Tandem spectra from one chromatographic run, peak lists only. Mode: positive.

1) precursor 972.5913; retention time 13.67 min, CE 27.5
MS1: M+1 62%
86.0966	39
91.9495	38
146.9824	100
222.8004	11
240.0968	12
539.7919	14
631.5658	29
653.5520	89
751.8251	13
777.5408	45
836.6106	45

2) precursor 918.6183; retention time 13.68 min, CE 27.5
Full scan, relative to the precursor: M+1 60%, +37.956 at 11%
86.0967	29
91.9530	100
135.1573	25
146.9820	83
468.0086	29
653.5442	97

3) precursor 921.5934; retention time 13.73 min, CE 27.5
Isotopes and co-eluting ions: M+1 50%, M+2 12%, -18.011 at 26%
67.0399	14
77.0680	12
86.0968	37
91.9174	14
91.9474	22
91.9537	57
99.9462	15
146.9822	100
165.0228	17
201.1913	18
242.8734	14
409.8315	17
470.7276	18
631.5652	23
653.5443	69
670.6102	94
752.9901	18
794.5980	45

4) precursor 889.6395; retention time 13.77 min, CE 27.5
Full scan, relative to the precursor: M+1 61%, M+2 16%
70.9535	5
85.0078	2
86.0967	24
91.9524	12
106.0885	3
106.0968	2
146.9819	16
178.7940	2
289.3048	3
394.3845	3
638.4836	5
638.5870	100
706.5851	4
762.4493	4
762.5790	55
821.6559	15

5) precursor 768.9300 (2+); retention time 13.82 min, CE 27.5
111.4812	4
131.7555	6
132.9879	11
164.0477	3
184.0738	43
242.0644	4
337.5131	3
352.0627	68
545.9814	4
658.5964	4
768.9283	19
982.7107	4
1185.7991	100
1186.7988	15
1293.7384	6
1360.6311	4
1496.8300	5
1514.8396	8

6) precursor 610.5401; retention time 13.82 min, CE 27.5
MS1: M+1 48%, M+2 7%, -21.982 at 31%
91.9517	76
118.0574	15
134.0067	17
610.5408	100

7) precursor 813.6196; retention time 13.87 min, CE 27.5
86.0966	4
184.0739	100
185.0774	6

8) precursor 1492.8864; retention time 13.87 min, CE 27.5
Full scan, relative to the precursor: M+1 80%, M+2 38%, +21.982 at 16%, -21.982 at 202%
982.7214	9
1185.7994	100
1448.8970	5

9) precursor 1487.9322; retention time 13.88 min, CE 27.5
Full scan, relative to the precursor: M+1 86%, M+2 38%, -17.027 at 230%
126.0554	21
127.0391	2
138.0553	16
144.0660	17
168.0663	8
186.0766	45
204.0872	100
222.0979	3
252.2690	5
264.2693	58
282.2803	7
290.0879	14
308.0979	4
366.1418	5
600.6100	7
618.6194	17
780.6667	4
942.7160	2

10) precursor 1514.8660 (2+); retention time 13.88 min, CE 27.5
230.2004	3
241.8438	3
316.3690	4
318.1031	4
328.5319	4
339.1008	4
352.0632	14
364.2299	5
802.6525	6
814.7479	6
857.3128	5
982.7260	7
1185.7987	100
1293.7812	13
1421.1091	5
1496.8676	17
1514.8728	44
2552.9326	6

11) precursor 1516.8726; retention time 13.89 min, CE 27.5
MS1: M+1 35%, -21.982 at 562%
116.5096	14
125.6936	15
207.8412	15
352.0616	24
465.5809	15
602.6983	16
628.0466	17
821.6335	17
911.7610	17
1185.7772	25
1186.7949	60
1187.8042	100
1504.9335	18

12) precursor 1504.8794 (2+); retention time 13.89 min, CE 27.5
221.3970	5
228.8312	6
247.5764	5
302.1200	7
352.0634	8
373.3218	7
398.5486	7
730.5109	7
852.8440	9
1185.7965	100
1186.7991	93
1187.8098	19
1249.3352	8
1260.4730	8
1542.8491	9
2531.8306	12
2767.0234	9

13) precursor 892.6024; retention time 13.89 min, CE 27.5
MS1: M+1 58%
86.0967	50
91.9493	83
143.8567	25
146.9825	100
184.0743	79
318.0210	32
435.8978	27

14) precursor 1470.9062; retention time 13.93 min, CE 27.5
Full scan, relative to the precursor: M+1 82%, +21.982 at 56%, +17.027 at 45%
126.0553	27
138.0553	18
144.0660	26
168.0659	11
186.0766	62
197.0456	3
204.0872	100
250.2535	4
252.2683	6
264.2692	74
282.2802	8
290.0879	16
308.0979	3
354.3735	3
366.1412	5
600.6109	6
618.6194	16
780.6676	3

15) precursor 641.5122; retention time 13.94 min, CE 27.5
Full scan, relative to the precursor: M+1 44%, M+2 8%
91.9500	27
371.0470	7
385.2669	6
480.0815	7
524.3311	6
641.5137	100

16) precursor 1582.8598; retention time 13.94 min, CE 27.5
138.3586	15
149.0315	14
155.6148	14
167.6550	15
168.6204	14
494.2265	20
784.5173	25
974.2935	23
989.9931	25
1185.8048	40
1186.8047	100

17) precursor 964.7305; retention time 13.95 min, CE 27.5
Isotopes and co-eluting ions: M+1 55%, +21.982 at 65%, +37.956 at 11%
69.9014	21
91.9521	93
109.1052	22
264.2683	39
282.2799	30
297.9570	25
300.2914	35
497.2367	28
612.4506	31
622.6098	100

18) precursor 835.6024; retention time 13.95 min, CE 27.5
71.0734	8
86.0967	47
91.9531	29
102.8546	7
146.9821	72
167.9277	7
184.0742	61
185.0769	9
224.7982	7
288.0654	9
315.1446	8
540.6149	10
603.2913	8
615.0712	8
652.6079	100
653.4459	8
701.6185	8
776.5879	32

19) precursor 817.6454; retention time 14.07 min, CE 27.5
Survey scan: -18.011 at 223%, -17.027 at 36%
86.0966	6
91.9487	10
91.9550	7
184.0740	100
185.0778	24
186.0786	14
315.3479	4
351.2221	3
385.7760	4
657.0870	3
657.3254	4
700.3143	3

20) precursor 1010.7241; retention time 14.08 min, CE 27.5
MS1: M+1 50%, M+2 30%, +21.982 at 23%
75.9016	35
78.1012	37
91.9506	61
105.1453	35
181.0398	42
219.1758	70
446.7598	39
644.1344	50
651.5369	100

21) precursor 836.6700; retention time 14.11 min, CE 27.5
71.0862	4
80.0117	4
81.0702	4
86.0967	40
91.9493	8
95.0859	4
137.1428	4
146.9824	100
184.0740	95
219.8297	4
236.7478	4
341.3071	5
350.0766	4
360.1484	4
631.5660	18
653.5330	46
777.5737	13
779.6461	4

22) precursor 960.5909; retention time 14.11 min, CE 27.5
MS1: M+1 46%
66.9047	13
86.0967	27
91.9522	82
146.9825	100
641.5483	89
765.5395	32
824.6083	35
840.3555	26

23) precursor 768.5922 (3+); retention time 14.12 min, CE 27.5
184.0739	100
352.0598	16
378.5640	11
398.0065	12
553.7825	13
618.3608	18
627.5741	42
709.5151	36
768.5958	28
926.9750	17
1185.7994	17

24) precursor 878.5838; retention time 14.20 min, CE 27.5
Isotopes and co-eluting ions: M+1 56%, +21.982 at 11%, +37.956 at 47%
86.0966	28
91.9533	19
146.9821	54
162.9556	8
184.0737	100
389.0864	6
527.1641	6
605.5500	14
627.5339	40
628.2001	6
751.5235	19
785.8059	6
810.6035	9

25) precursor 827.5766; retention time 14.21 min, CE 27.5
86.0966	9
91.9500	23
120.9663	7
146.9825	16
164.0098	9
184.0741	100
185.0782	24
186.0783	13
293.0742	5
488.2125	5
644.5645	7
686.5650	5
715.4481	5

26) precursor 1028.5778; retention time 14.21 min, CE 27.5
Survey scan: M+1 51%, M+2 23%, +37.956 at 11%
86.0967	28
91.9524	100
100.9914	23
120.9863	22
144.8467	19
146.9821	58
156.0535	24
184.0741	21
312.2260	25
340.9575	22
397.2092	21
641.5474	83
657.8959	27
727.7031	26
765.5501	36
824.6075	48

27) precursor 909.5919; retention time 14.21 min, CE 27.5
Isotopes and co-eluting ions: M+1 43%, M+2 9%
86.0966	42
91.9486	78
91.9544	61
146.9824	100
249.9619	37
268.8962	33
391.3424	34
575.2256	35
641.5440	75
765.5327	62
862.3501	42

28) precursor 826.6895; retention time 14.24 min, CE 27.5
86.0966	10
87.1003	2
91.9491	5
120.9665	4
146.9823	19
164.0093	6
184.0740	100
185.0776	11
186.0781	2
643.5650	8
685.5532	4
783.5244	4

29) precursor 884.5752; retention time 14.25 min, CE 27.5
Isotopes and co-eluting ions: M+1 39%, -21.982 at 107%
73.0877	18
91.9525	79
93.9027	17
126.1171	19
146.9825	27
309.2074	18
433.4427	22
884.5821	100

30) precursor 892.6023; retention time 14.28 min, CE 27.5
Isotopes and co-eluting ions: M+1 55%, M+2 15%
86.0967	37
91.9510	19
146.9822	100
184.0739	37
309.0270	4
467.2537	8
619.5671	27
641.5498	79
692.7276	5
750.0969	5
765.5441	43
824.6168	33

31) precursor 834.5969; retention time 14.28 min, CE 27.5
73.0468	24
91.0576	71
149.0453	18
167.0559	52
184.0736	24
225.0435	29
239.0956	71
240.0968	23
241.0932	19
285.0103	34
299.0626	86
300.0633	32
301.0606	37
355.0709	100
356.0715	45
357.0689	70
359.0291	32
361.0276	26

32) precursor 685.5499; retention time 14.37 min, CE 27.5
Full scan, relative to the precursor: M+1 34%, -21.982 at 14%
74.0601	30
87.0239	35
91.9477	61
91.9538	100
97.1351	29
143.8873	30
167.0412	34

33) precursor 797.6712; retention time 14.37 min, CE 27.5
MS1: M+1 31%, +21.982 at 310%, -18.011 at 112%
86.0962	31
91.9501	89
92.9612	25
146.9823	51
148.9695	23
184.0740	100
185.0754	20
210.9084	28
210.9298	24
222.8919	23
251.2558	30
271.7660	30
584.7717	29
654.3734	29
715.5003	26

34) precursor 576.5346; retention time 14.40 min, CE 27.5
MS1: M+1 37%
51.6512	24
65.4413	22
70.8524	24
84.6248	23
86.7548	22
91.9530	100
143.6567	27
159.2820	27
190.6339	26
215.8695	32
313.5829	34
397.1060	31

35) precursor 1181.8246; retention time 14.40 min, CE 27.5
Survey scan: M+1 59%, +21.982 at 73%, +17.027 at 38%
91.9510	95
117.0599	22
123.8323	27
144.0659	23
186.0768	64
204.0873	70
261.2212	22
265.2286	22
282.2784	28
300.1786	23
300.2913	30
318.3023	30
472.8093	25
636.6277	100
654.6392	28
898.3075	25
917.7198	26

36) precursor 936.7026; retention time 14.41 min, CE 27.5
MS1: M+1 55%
91.9523	60
176.8909	17
197.9155	22
219.1751	29
577.5218	100

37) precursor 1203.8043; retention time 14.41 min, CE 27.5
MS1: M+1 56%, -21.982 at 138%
86.0970	25
91.9525	100
115.0362	22
143.9739	25
146.9830	29

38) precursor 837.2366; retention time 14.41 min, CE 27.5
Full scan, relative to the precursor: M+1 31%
59.9205	7
86.0966	11
91.9501	33
103.0887	8
146.9823	25
181.2021	9
184.0738	100
283.8499	10
305.8165	9
370.9615	9
472.8983	9

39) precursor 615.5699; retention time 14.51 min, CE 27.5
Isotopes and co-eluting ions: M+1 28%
57.0340	46
57.0703	100
71.0858	99
71.9813	29
85.1016	100
91.9513	75
97.1015	33
165.0681	29
203.9189	28

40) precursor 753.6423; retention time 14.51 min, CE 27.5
79.0541	13
91.9505	51
95.0859	15
100.0476	12
120.9667	39
164.0089	53
184.0737	100
184.0877	13
203.9820	12
250.2549	95
251.2567	48
252.9962	14
264.2693	81
265.2728	73
463.9360	14
710.5174	14

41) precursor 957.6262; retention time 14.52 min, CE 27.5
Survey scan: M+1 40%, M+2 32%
86.0967	24
87.9551	17
91.9532	32
183.1675	16
638.5887	100
762.5730	69
812.8976	17
918.2666	17

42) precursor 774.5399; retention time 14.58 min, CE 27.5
86.0967	3
184.0740	100

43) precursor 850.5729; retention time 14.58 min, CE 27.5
86.0966	4
184.0739	100

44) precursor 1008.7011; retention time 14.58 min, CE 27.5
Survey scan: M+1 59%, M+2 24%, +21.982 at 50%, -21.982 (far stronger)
91.9494	26
91.9542	13
164.0091	14
323.9766	11
649.5178	100
747.4919	22
938.9750	12

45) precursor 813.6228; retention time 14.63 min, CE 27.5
86.0966	4
184.0740	100

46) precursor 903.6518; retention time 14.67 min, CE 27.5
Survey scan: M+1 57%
86.0966	17
91.9488	5
91.9549	3
146.9821	17
309.2816	2
403.3060	2
508.0969	2
612.6059	3
652.6025	100
692.0172	2
698.2203	2
776.5946	52
835.6683	14

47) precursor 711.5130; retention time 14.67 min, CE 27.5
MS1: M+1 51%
72.9605	24
91.9531	100
428.3998	29
549.5035	32
643.5283	34

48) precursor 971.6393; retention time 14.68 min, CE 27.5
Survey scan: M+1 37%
86.0966	19
91.9480	5
91.9540	9
146.9817	14
244.1595	3
278.1098	3
341.9278	3
372.1349	3
428.9569	3
463.0031	3
652.6013	100
776.5951	69
835.6672	15

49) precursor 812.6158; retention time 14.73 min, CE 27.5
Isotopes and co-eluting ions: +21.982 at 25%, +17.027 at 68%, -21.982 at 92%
86.0967	4
184.0739	100

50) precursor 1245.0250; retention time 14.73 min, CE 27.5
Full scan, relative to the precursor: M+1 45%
86.0966	30
91.9506	51
146.9822	37
300.0383	12
351.8530	12
411.3456	22
412.3474	15
433.3279	16
633.5089	100
634.5089	91
652.6003	59
653.6065	82
654.6134	91
655.6083	32
776.5848	32
777.5934	55
778.5982	38
837.6639	14

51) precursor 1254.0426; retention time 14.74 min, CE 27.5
91.9475	35
91.9538	71
129.8911	23
154.8467	20
301.0811	25
316.0940	22
411.3481	22
633.5048	100
643.5267	63
689.0274	28
886.1473	24
1002.5197	25
1015.4799	24

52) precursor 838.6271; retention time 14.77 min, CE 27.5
71.0732	2
86.0967	36
87.0999	10
91.9540	5
146.9822	48
147.9861	4
148.9866	4
184.0739	35
194.8830	2
615.6162	4
633.5825	4
634.7276	2
653.6063	19
654.6100	35
655.6140	100
778.5940	4
779.6050	40

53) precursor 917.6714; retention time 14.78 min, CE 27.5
83.9807	8
86.0969	18
91.9539	25
117.9548	8
146.9819	13
158.8456	9
184.0737	100
185.0776	13
443.1263	8
607.4051	9
652.6039	67
776.5962	37
883.3410	13

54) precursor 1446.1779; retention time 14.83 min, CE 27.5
146.9820	9
390.9992	5
652.6036	100
776.5920	59
835.6591	21

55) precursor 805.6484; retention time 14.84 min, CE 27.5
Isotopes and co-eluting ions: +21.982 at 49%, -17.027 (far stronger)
91.9522	19
184.0737	100
185.0771	16
241.0564	5
261.8653	5
391.7473	4
445.0912	5

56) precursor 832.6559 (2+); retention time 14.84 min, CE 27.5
146.9823	6
154.3904	5
164.9436	6
166.2453	6
184.0739	100
235.5542	6
250.1406	7
352.0561	8
612.6046	19
614.4617	9
649.5186	25
696.1008	11
698.8772	11
773.5137	11
803.1238	10
816.5048	10
975.6367	23
1665.7902	10

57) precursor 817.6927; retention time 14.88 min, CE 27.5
86.0966	3
184.0740	100
185.0774	14
186.0782	4

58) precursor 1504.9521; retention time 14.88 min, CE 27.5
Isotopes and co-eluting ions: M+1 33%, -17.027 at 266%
118.4991	7
126.0556	23
127.0596	7
138.0553	23
144.0657	18
186.0766	46
204.0870	100
205.0910	29
206.0915	9
264.2694	42
265.2725	31
266.2761	8
282.2788	8
290.0876	14
364.7505	8
366.1367	10
387.5093	7
633.6317	12

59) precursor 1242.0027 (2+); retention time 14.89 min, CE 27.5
652.6021	100
653.6055	32
776.5952	92
777.5979	33
835.6688	50
836.6714	18

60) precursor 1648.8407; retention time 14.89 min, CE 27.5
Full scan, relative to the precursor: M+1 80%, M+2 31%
146.9821	6
198.0892	2
612.6088	2
652.6019	100
653.6052	7
776.5945	72
777.5986	7
835.6683	27
836.6732	2

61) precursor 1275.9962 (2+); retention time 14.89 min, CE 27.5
612.6077	2
652.6016	100
653.6052	29
653.7102	2
776.5941	99
777.5968	28
835.6684	71
836.6703	21

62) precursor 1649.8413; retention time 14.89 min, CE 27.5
146.9821	9
198.0895	3
652.6017	100
653.6053	77
654.6107	4
776.5945	67
777.5976	59
778.6013	4
835.6683	24
836.6714	22
837.6741	2

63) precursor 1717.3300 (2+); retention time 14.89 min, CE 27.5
264.7675	2
291.6724	2
510.4577	3
652.6028	70
653.6079	30
776.5947	100
777.5989	46
835.6694	85
836.6722	50
1649.3469	6
1752.5823	3

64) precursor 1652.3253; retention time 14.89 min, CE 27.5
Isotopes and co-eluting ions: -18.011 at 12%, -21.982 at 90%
146.9820	28
184.0732	5
198.0896	5
633.5856	6
652.6025	100
653.6053	96
654.6119	39
655.5984	16
656.5791	9
776.5956	62
777.5990	58
778.6032	29
779.5996	19
780.5688	5
835.6664	22
836.6675	26
837.6744	12
838.6488	12

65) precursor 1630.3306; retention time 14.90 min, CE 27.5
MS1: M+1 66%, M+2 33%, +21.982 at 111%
125.0001	4
184.0739	100
185.0773	10
186.0788	3
652.6058	3
776.6001	2

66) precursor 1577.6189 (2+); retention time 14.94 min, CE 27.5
231.1753	6
265.6792	6
498.5913	9
507.0152	8
652.6027	94
653.6086	33
776.5948	77
777.5983	34
835.6682	77
836.6745	26
1061.1555	10
1107.5602	8
1199.8143	100
1200.8125	31
1958.7163	11
2269.8955	12

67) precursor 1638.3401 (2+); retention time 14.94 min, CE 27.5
234.9515	7
365.1275	9
369.2901	9
652.6050	69
653.6055	46
654.6093	12
655.5714	12
776.5973	100
777.6002	47
835.6664	48
836.6757	53
837.6684	11

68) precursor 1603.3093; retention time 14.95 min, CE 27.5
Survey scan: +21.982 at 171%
125.0000	2
127.6241	2
146.9819	3
158.0967	2
164.0774	2
184.0739	100
185.0768	7
193.8928	2
218.8525	2
247.7490	2
267.1939	2
273.5923	3
346.1017	3
347.5653	3
440.6534	3
652.5962	5
1483.9849	3

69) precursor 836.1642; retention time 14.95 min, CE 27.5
86.0968	27
91.9520	8
146.9823	27
612.6049	4
652.6023	100
653.6045	28
776.5941	26
777.5983	9

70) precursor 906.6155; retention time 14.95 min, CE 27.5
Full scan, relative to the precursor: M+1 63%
86.0967	34
91.9480	8
91.9536	12
135.1510	4
146.9823	100
633.5837	28
654.6149	5
655.5615	62
779.5584	36
813.7632	4
838.6259	24

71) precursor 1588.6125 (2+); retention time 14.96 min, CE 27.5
299.5666	7
395.0381	9
421.1018	7
423.6136	7
652.6040	75
653.6058	23
776.5980	100
777.6005	21
812.1627	10
835.6691	64
836.6710	16
1199.8215	13
2310.2153	12

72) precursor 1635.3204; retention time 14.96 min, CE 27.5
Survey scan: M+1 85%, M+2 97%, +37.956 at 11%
121.0116	5
146.9815	6
184.0736	20
349.1448	7
652.6029	100
776.5914	50
786.6457	10
835.6718	28
1211.9908	12
1277.4919	10
1629.5178	11

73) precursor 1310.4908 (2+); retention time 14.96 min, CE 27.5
244.0917	4
251.0309	6
407.1413	6
652.6033	86
653.6090	18
776.5967	100
777.6002	27
835.6677	72
836.6763	24

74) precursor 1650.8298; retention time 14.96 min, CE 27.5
146.9821	16
198.0892	6
387.3771	2
613.6154	3
626.6019	3
652.6012	90
653.6057	100
654.6083	39
655.5677	4
756.7366	2
776.5969	62
777.5986	64
778.6019	32
835.6739	19
836.6744	26
837.6754	13
1011.5537	3
1586.2345	3

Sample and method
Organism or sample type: Mus musculus
Acquired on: Thermo Q Exactive Orbitrap
Treatment: dimethyl fumarate
Material: blood plasma
Medium: linoleic acid-enriched diet
Sample: diet: LA; chromatography: Reversed phase; Thermo Acclaim C30 (150 x 2.1mm,3um); sample source: Plasma
Project: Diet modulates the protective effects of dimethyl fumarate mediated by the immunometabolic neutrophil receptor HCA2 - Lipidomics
